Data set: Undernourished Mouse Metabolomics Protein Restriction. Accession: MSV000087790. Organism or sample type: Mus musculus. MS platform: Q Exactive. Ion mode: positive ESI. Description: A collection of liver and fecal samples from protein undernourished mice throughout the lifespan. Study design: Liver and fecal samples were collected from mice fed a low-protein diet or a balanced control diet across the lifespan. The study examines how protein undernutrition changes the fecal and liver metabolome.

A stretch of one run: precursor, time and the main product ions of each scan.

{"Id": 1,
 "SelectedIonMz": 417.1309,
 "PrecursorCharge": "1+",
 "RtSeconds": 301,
 "masses": [417.1299, 399.1185, 367.0919, 263.0629, 233.0508, 221.0508, 210.0944, 209.0508, 207.0351, 193.0919, 193.0553, 192.0839, 191.0759, 180.0833, 179.0753, 179.0394, 177.0602, 167.0753, 165.0597, 163.0438, 161.0646, 161.0286, 160.0567, 149.0644, 133.0689, 133.0324, 132.0610, 131.0531, 123.0478, 121.0685, 119.0527, 105.0731, 104.0651, 103.0574, 95.0521, 91.0570],
 "heights": [100, 6, 34, 13, 6, 14, 6, 7, 24, 6, 8, 25, 8, 14, 9, 13, 11, 20, 9, 7, 35, 7, 13, 8, 14, 12, 32, 33, 11, 6, 7, 14, 6, 8, 11, 7]}

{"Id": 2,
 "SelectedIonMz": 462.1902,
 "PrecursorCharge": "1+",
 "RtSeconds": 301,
 "masses": [417.1302, 399.1165, 367.0919, 263.0629, 233.0521, 221.0511, 207.0351, 192.0843, 180.0835, 179.0393, 177.0600, 167.0752, 165.0596, 163.0437, 161.0645, 160.0570, 133.0690, 133.0324, 132.0611, 131.0530, 123.0474, 105.0731],
 "heights": [100, 4, 10, 6, 3, 7, 13, 9, 7, 7, 4, 7, 4, 3, 15, 5, 7, 5, 10, 9, 4, 7]}

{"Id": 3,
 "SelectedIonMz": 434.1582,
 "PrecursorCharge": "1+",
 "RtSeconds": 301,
 "masses": [417.1301, 399.1193, 367.0915, 263.0631, 233.0513, 221.0512, 210.0939, 209.0507, 207.0350, 193.0556, 192.0839, 180.0837, 179.0758, 179.0394, 177.0598, 167.0755, 165.0599, 163.0433, 161.0645, 161.0279, 160.0568, 149.0640, 149.0276, 133.0688, 133.0324, 132.0610, 131.0530, 123.0479, 105.0732, 104.0652, 95.0520, 91.0570],
 "heights": [100, 5, 16, 5, 3, 7, 3, 5, 11, 4, 12, 7, 3, 6, 6, 8, 4, 3, 18, 4, 7, 4, 3, 8, 5, 15, 12, 5, 5, 3, 4, 4]}

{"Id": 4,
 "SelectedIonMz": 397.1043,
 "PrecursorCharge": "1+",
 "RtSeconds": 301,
 "masses": [397.1032, 285.0843, 277.0425, 273.1375, 273.0841, 272.1323, 259.0308, 183.0349, 167.0391, 165.0232, 153.0229, 147.0488, 125.0272, 113.0268, 97.0314],
 "heights": [30, 4, 100, 3, 10, 8, 3, 9, 4, 34, 48, 11, 22, 36, 11]}

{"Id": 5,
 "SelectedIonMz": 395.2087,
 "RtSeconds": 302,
 "masses": [395.2081, 272.1362, 271.1284, 270.1205, 255.0967, 254.1250, 226.1292, 212.1137, 211.1060, 198.0975, 197.0888, 194.1033, 124.0796, 121.0925, 120.0846, 108.0843, 96.0838, 81.0723, 79.0567],
 "heights": [85, 64, 100, 5, 6, 8, 44, 33, 5, 19, 4, 4, 25, 4, 16, 3, 4, 4, 4]}

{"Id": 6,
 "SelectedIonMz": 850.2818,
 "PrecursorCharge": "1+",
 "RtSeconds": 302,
 "masses": [417.1302, 399.1180, 367.0916, 207.0352, 192.0840, 191.0763, 180.0837, 179.0395, 177.0604, 175.0802, 167.0752, 161.0645, 161.0281, 160.0566, 133.0689, 133.0323, 132.0610, 131.0532, 123.0478, 105.0731, 103.0572],
 "heights": [100, 4, 24, 9, 23, 4, 6, 4, 6, 4, 3, 32, 4, 13, 7, 5, 29, 18, 4, 8, 3]}

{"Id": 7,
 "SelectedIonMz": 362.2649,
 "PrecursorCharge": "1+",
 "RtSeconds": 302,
 "masses": [327.2267, 309.2155, 291.2039, 273.1929, 219.1446, 195.1451, 189.1173, 175.1177, 149.1003, 147.0850, 137.1006, 133.1052, 131.0896, 125.1000, 123.0843, 121.0688, 119.0894, 109.1045, 109.0680, 107.0887, 105.0733, 99.0838, 97.1041, 97.0677, 95.0884, 95.0521, 93.0728, 91.0570, 83.0515, 81.0723, 79.0568, 71.0515, 69.0719, 67.0563, 57.0355, 55.0562],
 "heights": [16, 30, 100, 20, 9, 8, 11, 9, 19, 9, 10, 8, 11, 12, 42, 9, 11, 18, 18, 22, 18, 11, 12, 23, 25, 12, 26, 15, 13, 35, 20, 11, 14, 29, 19, 19]}

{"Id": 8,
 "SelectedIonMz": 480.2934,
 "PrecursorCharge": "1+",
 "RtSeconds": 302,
 "masses": [480.2919, 462.2814, 355.2737, 337.2625, 319.2516, 263.1869, 213.1704, 208.0700, 199.1539, 185.1375, 173.1379, 171.1221, 161.1377, 159.1219, 157.1058, 147.1214, 145.1057, 143.0899, 135.1211, 133.1053, 131.0893, 126.0258, 123.0842, 121.1048, 119.0892, 108.0146, 107.0888, 105.0731, 97.0682, 95.0885, 93.0727, 91.0568, 81.0722, 79.0566, 67.0564, 55.0561],
 "heights": [18, 26, 10, 14, 8, 3, 7, 5, 5, 5, 4, 5, 10, 12, 4, 8, 9, 6, 4, 8, 6, 100, 4, 8, 9, 8, 6, 12, 3, 8, 9, 6, 9, 3, 6, 5]}

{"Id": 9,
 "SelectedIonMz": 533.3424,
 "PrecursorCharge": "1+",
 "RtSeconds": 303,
 "masses": [498.3033, 480.2920, 462.2808, 355.2736, 337.2623, 319.2513, 213.1699, 209.1388, 208.0697, 199.1542, 185.1382, 175.1533, 173.1378, 171.1222, 161.1372, 159.1217, 157.1061, 147.1212, 145.1056, 143.0898, 135.1209, 133.1053, 131.0897, 126.0258, 121.1048, 119.0891, 109.1047, 108.0146, 107.0888, 105.0731, 95.0884, 93.0727, 91.0568, 85.0674, 81.0723, 67.0563],
 "heights": [8, 76, 36, 8, 14, 7, 5, 4, 4, 5, 4, 3, 6, 3, 8, 14, 6, 8, 7, 4, 4, 7, 5, 100, 6, 7, 4, 7, 8, 9, 8, 7, 3, 5, 8, 4]}

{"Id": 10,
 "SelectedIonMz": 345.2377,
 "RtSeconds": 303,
 "masses": [309.2160, 291.2041, 273.1928, 189.1178, 175.1170, 165.0242, 149.1006, 147.1214, 137.1002, 137.0639, 135.0846, 133.1058, 131.0896, 125.1001, 123.0842, 121.1045, 119.0890, 109.0683, 107.0886, 107.0526, 105.0732, 99.0835, 97.1042, 97.0679, 95.0884, 95.0519, 93.0728, 91.0572, 83.0880, 81.0724, 79.0565, 71.0513, 69.0720, 67.0563, 57.0354, 55.0562],
 "heights": [8, 100, 10, 7, 7, 5, 20, 5, 7, 9, 9, 7, 11, 8, 41, 7, 7, 12, 16, 13, 9, 12, 10, 14, 20, 10, 17, 10, 9, 20, 13, 6, 7, 21, 13, 10]}

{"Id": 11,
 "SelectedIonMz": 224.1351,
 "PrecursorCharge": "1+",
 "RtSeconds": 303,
 "masses": [224.1348, 165.0596, 159.9741, 155.9792, 141.9630, 121.0686, 119.0527, 113.9670, 105.0481, 103.0577, 95.0521, 93.0727, 91.0569, 79.0566, 77.0411, 60.0828, 58.0671],
 "heights": [100, 39, 4, 3, 3, 20, 9, 7, 3, 2, 5, 69, 18, 20, 3, 7, 12]}

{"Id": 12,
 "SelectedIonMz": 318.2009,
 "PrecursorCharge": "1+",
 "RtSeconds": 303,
 "masses": [318.2009, 283.1611, 265.1880, 219.1434, 157.0907, 156.8393, 137.0998, 123.0842, 119.0887, 115.0788, 111.0479, 109.0683, 107.0888, 101.0628, 99.0471, 97.0678, 95.0883, 93.0727, 91.0574, 79.0566, 76.0659, 73.0668, 69.0721, 57.0355, 55.0562, 52.0312],
 "heights": [12, 6, 6, 6, 41, 5, 8, 11, 5, 18, 8, 13, 6, 13, 100, 58, 18, 6, 6, 10, 4, 5, 9, 10, 12, 4]}

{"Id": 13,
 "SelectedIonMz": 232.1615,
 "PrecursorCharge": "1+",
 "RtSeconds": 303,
 "masses": [215.1346, 157.0906, 137.1001, 125.0634, 123.0844, 115.0789, 109.1045, 101.0627, 99.0472, 97.0678, 95.0885, 79.0566, 73.0672, 69.0720, 59.0511, 57.0354, 55.0561],
 "heights": [8, 3, 9, 5, 19, 6, 6, 15, 30, 100, 19, 8, 3, 8, 6, 7, 4]}

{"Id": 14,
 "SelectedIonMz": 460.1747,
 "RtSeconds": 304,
 "masses": [417.1317, 411.1680, 399.1196, 367.0923, 290.1100, 207.0350, 192.0837, 191.0746, 180.0823, 177.0599, 175.0798, 161.0646, 160.0570, 137.0989, 133.0687, 133.0325, 132.0609, 131.0531, 121.1053, 115.0578, 105.0731, 97.0676, 93.0727, 67.0564, 52.0451],
 "heights": [100, 8, 21, 49, 10, 9, 41, 8, 8, 9, 8, 44, 18, 6, 16, 8, 41, 23, 8, 6, 15, 11, 9, 7, 6]}

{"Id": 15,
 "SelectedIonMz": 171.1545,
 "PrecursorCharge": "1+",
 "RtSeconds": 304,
 "masses": [171.1543, 153.0963, 148.9817, 130.9703, 125.1000, 111.0835, 107.9538, 107.0891, 99.1234, 93.0727, 89.9425, 89.0736, 83.0880, 81.0721, 79.0561, 72.0466, 71.9661, 69.0722, 55.0562],
 "heights": [100, 5, 9, 6, 9, 10, 4, 3, 3, 7, 6, 80, 31, 4, 3, 77, 3, 3, 22]}

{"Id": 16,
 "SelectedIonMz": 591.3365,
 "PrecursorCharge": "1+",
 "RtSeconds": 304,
 "masses": [591.3347, 482.7433, 467.2564, 391.3954, 343.1755, 299.1845, 283.1529, 279.9790, 225.1465, 211.1300, 205.1373, 164.0759, 146.9906, 136.0807, 120.0847, 96.0104, 86.0991, 81.0728],
 "heights": [65, 5, 7, 5, 100, 75, 7, 4, 14, 8, 5, 17, 5, 22, 8, 4, 6, 4]}

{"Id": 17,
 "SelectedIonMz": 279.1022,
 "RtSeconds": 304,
 "masses": [279.1016, 248.8215, 219.0635, 204.0480, 201.0523, 173.0564, 149.0278, 95.0885, 94.0760, 81.0721, 79.0944],
 "heights": [100, 2, 33, 2, 25, 5, 54, 2, 2, 2, 2]}

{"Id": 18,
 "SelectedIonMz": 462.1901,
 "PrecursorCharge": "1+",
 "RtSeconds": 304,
 "masses": [417.1302, 399.1187, 387.1196, 367.0920, 209.0868, 207.0346, 193.0915, 192.0839, 191.0761, 180.0833, 179.0389, 177.0600, 175.0808, 167.0754, 161.0645, 161.0287, 160.0566, 149.0643, 146.0404, 133.0691, 133.0323, 132.0610, 131.0531, 123.0478, 105.0731, 104.0651, 103.0575, 95.0520],
 "heights": [100, 17, 4, 49, 3, 14, 4, 35, 8, 5, 5, 10, 6, 4, 45, 6, 19, 3, 3, 12, 5, 41, 33, 6, 9, 4, 4, 5]}

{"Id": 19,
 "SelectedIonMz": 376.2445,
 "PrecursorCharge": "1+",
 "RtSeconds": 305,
 "masses": [341.2051, 323.1944, 287.1716, 279.7039, 277.1912, 169.0912, 157.0908, 155.0760, 153.0952, 139.1158, 137.1005, 135.0847, 127.0789, 123.0842, 121.1048, 119.0890, 115.0788, 113.0632, 111.0839, 111.0475, 109.1044, 109.0682, 101.0627, 99.0471, 97.0678, 95.0883, 95.0518, 93.0725, 83.0517, 81.0724, 79.0566, 69.0720, 67.0563, 59.0513, 57.0355, 55.0562],
 "heights": [21, 26, 12, 8, 11, 23, 50, 8, 16, 11, 11, 10, 9, 40, 17, 8, 26, 13, 11, 10, 22, 22, 28, 100, 90, 18, 15, 18, 11, 19, 17, 8, 14, 9, 15, 14]}

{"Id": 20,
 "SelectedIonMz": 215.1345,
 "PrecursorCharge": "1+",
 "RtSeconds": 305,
 "masses": [201.2200, 151.1167, 137.0993, 123.0841, 121.1045, 116.9379, 115.0790, 109.1047, 101.0627, 99.0471, 97.0678, 95.0884, 91.0570, 81.0722, 79.0565, 74.0986, 69.0720, 67.0563, 60.9987, 59.0510, 57.0355, 55.0562],
 "heights": [3, 5, 5, 17, 6, 3, 5, 7, 12, 31, 100, 14, 4, 5, 10, 3, 8, 7, 3, 8, 15, 7]}

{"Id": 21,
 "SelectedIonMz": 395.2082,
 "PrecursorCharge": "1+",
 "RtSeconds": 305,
 "masses": [395.2080, 272.1358, 271.1282, 270.1202, 255.0957, 254.1255, 226.1295, 212.1134, 211.1058, 198.0976, 197.0896, 124.0797, 121.1050, 121.0929, 120.0842, 107.0891, 107.0521, 96.0839, 95.0883, 93.0726, 81.0723, 79.0566],
 "heights": [100, 62, 100, 4, 4, 7, 43, 31, 4, 19, 4, 24, 3, 4, 18, 3, 5, 5, 4, 4, 7, 5]}

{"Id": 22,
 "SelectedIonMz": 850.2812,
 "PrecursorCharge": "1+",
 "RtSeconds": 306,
 "masses": [417.1300, 399.1192, 367.0917, 207.0349, 192.0837, 191.0757, 177.0602, 175.0807, 161.0646, 161.0283, 160.0567, 133.0689, 133.0323, 132.0610, 131.0531, 123.0476, 105.0731, 104.0652, 103.0572],
 "heights": [100, 5, 29, 9, 23, 4, 5, 4, 31, 5, 13, 6, 5, 28, 20, 3, 8, 5, 3]}

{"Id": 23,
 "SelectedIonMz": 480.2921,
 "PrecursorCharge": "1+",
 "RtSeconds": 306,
 "masses": [480.2907, 462.2808, 355.2725, 337.2621, 319.2517, 213.1695, 208.0703, 199.1539, 185.1384, 173.1375, 161.1375, 159.1215, 157.1057, 149.1363, 147.1207, 145.1055, 143.0900, 135.1211, 133.1054, 131.0898, 126.0258, 125.0991, 121.1043, 119.0894, 108.0146, 107.0888, 107.0520, 105.0730, 97.0679, 95.0883, 93.0727, 91.0571, 85.0672, 81.0723, 79.0566, 67.0564],
 "heights": [15, 31, 6, 20, 9, 8, 4, 6, 6, 6, 9, 12, 7, 6, 5, 10, 6, 6, 11, 8, 100, 4, 7, 11, 6, 9, 5, 11, 6, 8, 12, 4, 5, 11, 6, 8]}

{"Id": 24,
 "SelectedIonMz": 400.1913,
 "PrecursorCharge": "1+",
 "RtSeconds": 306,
 "masses": [400.1904, 329.2210, 275.1729, 264.1343, 257.1614, 191.1123, 189.0966, 177.0963, 163.0804, 149.1007, 149.0636, 139.1165, 137.0638, 135.0842, 126.0258, 109.0681, 108.0146, 95.0885, 81.0723, 79.0565, 69.0721],
 "heights": [7, 4, 26, 10, 12, 10, 10, 61, 15, 6, 3, 7, 47, 4, 100, 10, 7, 4, 11, 5, 10]}

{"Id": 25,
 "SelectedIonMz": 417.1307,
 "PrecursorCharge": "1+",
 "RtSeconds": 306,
 "masses": [417.1301, 399.1185, 387.1193, 367.0919, 263.0632, 210.0947, 207.0353, 193.0919, 192.0839, 191.0758, 180.0834, 179.0760, 179.0398, 177.0598, 175.0803, 167.0753, 165.0597, 163.0437, 161.0646, 161.0280, 160.0568, 151.0434, 149.0642, 146.0405, 133.0686, 133.0327, 132.0611, 131.0532, 123.0479, 121.0687, 117.0373, 115.0578, 105.0731, 104.0654, 103.0572, 95.0522],
 "heights": [25, 10, 4, 100, 3, 4, 13, 5, 45, 11, 7, 4, 7, 13, 9, 5, 5, 4, 53, 7, 23, 3, 4, 4, 14, 9, 62, 49, 10, 3, 4, 7, 17, 11, 10, 7]}

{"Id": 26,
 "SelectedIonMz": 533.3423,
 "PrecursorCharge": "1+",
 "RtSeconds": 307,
 "masses": [498.3030, 480.2916, 462.2806, 355.2740, 337.2622, 319.2507, 213.1703, 211.1542, 209.1385, 208.0699, 199.1540, 185.1376, 173.1374, 171.1217, 161.1372, 159.1216, 157.1062, 147.1211, 145.1055, 143.0899, 135.1210, 133.1053, 131.0895, 126.0257, 121.1047, 119.0892, 109.1045, 108.0147, 107.0887, 105.0731, 95.0883, 93.0727, 91.0570, 85.0673, 81.0723, 67.0564],
 "heights": [9, 78, 40, 8, 15, 7, 6, 4, 4, 6, 7, 5, 6, 3, 10, 14, 5, 9, 7, 4, 4, 9, 5, 100, 6, 8, 4, 7, 6, 10, 8, 7, 3, 6, 8, 4]}

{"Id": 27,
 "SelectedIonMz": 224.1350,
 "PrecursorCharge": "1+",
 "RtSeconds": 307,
 "masses": [224.1348, 200.9786, 165.0596, 159.9740, 155.9795, 141.9631, 121.0685, 119.0529, 113.9670, 105.0479, 103.0572, 95.0520, 93.0727, 91.0570, 79.0567, 60.0829, 58.0672],
 "heights": [100, 3, 35, 2, 3, 3, 26, 10, 7, 4, 3, 4, 63, 16, 20, 8, 11]}

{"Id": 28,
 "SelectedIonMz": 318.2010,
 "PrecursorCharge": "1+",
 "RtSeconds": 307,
 "masses": [318.2003, 301.1745, 276.3371, 243.1283, 165.0958, 159.1214, 157.0908, 155.1112, 137.1001, 125.0634, 123.0843, 121.1049, 119.0898, 115.0790, 113.0995, 113.0634, 111.0475, 109.1046, 109.0682, 107.0886, 105.0725, 101.0628, 99.0836, 99.0471, 97.0678, 95.0884, 85.0311, 83.0517, 81.0724, 79.0566, 73.0670, 69.0722, 67.0564, 59.0511, 57.0354, 55.0561],
 "heights": [20, 9, 3, 3, 4, 4, 51, 5, 6, 4, 14, 4, 4, 31, 4, 4, 7, 7, 11, 5, 3, 24, 3, 100, 61, 14, 4, 5, 8, 9, 7, 8, 6, 11, 9, 10]}

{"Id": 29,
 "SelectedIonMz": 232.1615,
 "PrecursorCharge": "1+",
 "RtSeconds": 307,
 "masses": [215.1343, 137.1004, 125.0636, 123.0842, 115.0790, 109.1047, 106.9536, 101.0628, 99.0470, 97.0678, 95.0885, 79.0565, 73.0670, 69.0721, 59.0513, 57.0354, 55.0561],
 "heights": [5, 10, 6, 11, 4, 9, 4, 12, 23, 100, 21, 7, 3, 7, 7, 6, 8]}

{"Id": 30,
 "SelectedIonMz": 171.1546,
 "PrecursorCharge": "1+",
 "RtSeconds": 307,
 "masses": [171.1543, 167.9805, 148.9815, 130.9702, 125.0998, 111.0836, 93.0725, 89.9425, 89.0736, 83.0881, 78.0011, 72.0466, 55.0561],
 "heights": [100, 4, 10, 7, 12, 13, 5, 10, 87, 31, 3, 98, 26]}
